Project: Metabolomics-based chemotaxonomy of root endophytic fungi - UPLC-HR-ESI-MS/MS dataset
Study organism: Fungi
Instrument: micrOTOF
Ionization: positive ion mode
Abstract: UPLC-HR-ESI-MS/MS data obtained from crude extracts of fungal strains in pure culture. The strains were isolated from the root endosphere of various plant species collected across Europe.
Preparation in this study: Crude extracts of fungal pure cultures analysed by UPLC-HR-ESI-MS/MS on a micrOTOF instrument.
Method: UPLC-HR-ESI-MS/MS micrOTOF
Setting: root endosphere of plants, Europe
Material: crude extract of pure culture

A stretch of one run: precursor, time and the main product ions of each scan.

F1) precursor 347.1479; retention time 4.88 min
(162.028 1000); (164.072 267); (169.039 693); (194.896 187); (227.989 813); (241.839 200); (311.218 827); (343.310 480)

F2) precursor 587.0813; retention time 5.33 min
(109.101 811); (127.074 748); (130.055 716); (134.938 589); (175.028 558); (218.096 811); (229.131 558); (262.068 884); (263.077 863); (267.110 589); (271.173 621); (275.099 568); (282.992 537); (337.101 589); (337.895 653); (343.039 874); (411.406 463); (432.183 726); (437.534 600); (483.017 600); (513.033 1000); (554.971 484)

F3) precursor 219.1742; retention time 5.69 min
(117.076 616); (118.026 1000); (118.939 835); (142.978 781); (189.875 110); (191.050 986)

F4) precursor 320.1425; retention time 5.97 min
(94.914 203); (139.056 620); (139.874 684); (160.930 380); (175.028 785); (176.046 962); (177.042 494); (181.036 443); (222.167 1000); (231.000 874)

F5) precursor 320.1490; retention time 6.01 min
(128.099 708); (129.122 722); (175.053 889); (176.097 1000); (199.166 181); (199.193 333); (227.059 347); (231.184 167)

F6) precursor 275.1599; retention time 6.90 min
(114.989 1000); (115.979 727); (130.011 682); (139.034 788); (156.895 970); (207.114 591)

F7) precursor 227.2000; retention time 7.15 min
(105.007 597); (105.144 164); (114.949 1000); (128.956 836); (148.994 851); (189.857 119)

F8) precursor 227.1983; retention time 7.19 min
(98.934 473); (98.940 824); (98.947 689); (98.953 297); (113.963 406); (115.024 1000); (122.997 865); (139.042 243); (147.016 716)

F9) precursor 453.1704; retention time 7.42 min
(117.957 359); (119.091 231); (145.097 615); (189.053 526); (256.088 551); (269.075 641); (355.059 641); (391.228 1000); (405.105 705); (411.380 205); (429.428 218); (451.244 615)

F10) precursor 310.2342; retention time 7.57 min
(95.062 344); (95.069 797); (95.075 781); (95.081 406); (95.087 172); (142.933 188); (142.940 656); (142.948 1000); (142.956 766); (142.963 297); (142.971 156)

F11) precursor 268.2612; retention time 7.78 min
(95.031 348); (95.038 580); (95.044 464); (95.050 232); (100.036 652); (100.043 884); (100.049 536); (110.085 826); (147.116 275); (166.997 884); (174.021 957); (175.053 348); (179.059 928); (192.096 652); (195.118 1000); (203.909 522)

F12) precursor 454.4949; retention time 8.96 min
(107.080 457); (153.053 505); (160.061 647); (199.104 533); (199.821 419); (208.111 571); (216.056 390); (227.203 514); (230.074 1000); (236.106 333); (283.944 295); (284.083 419); (316.167 524); (325.782 667); (342.158 581); (349.124 724); (394.274 352); (411.406 267)

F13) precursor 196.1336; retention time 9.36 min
(110.005 222); (110.011 741); (110.018 1000); (110.025 611); (110.031 241); (110.038 130); (181.087 74); (189.866 148)

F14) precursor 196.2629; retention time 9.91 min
(98.713 500); (147.417 500); (147.425 1000); (147.432 600)

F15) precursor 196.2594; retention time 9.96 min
(104.078 93); (134.997 186); (135.005 674); (135.012 1000); (135.019 674); (135.027 302); (135.034 163)

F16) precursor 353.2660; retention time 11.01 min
(97.092 411); (97.098 808); (97.104 712); (97.111 301); (97.117 164); (193.136 781); (254.029 986); (254.059 808); (258.196 712); (302.142 1000)

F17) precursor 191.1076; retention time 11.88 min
(106.903 1000)

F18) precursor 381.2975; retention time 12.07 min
(99.111 529); (99.117 838); (99.124 647); (99.130 265); (131.013 926); (164.112 1000); (183.162 662); (228.046 765); (286.045 559)

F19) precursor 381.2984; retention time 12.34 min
(107.074 884); (185.127 1000); (196.006 1000)

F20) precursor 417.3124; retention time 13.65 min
(102.137 1000); (109.107 162); (158.986 600); (176.991 413); (178.991 737); (241.020 750); (288.996 788); (335.017 413); (411.406 350); (411.483 250)
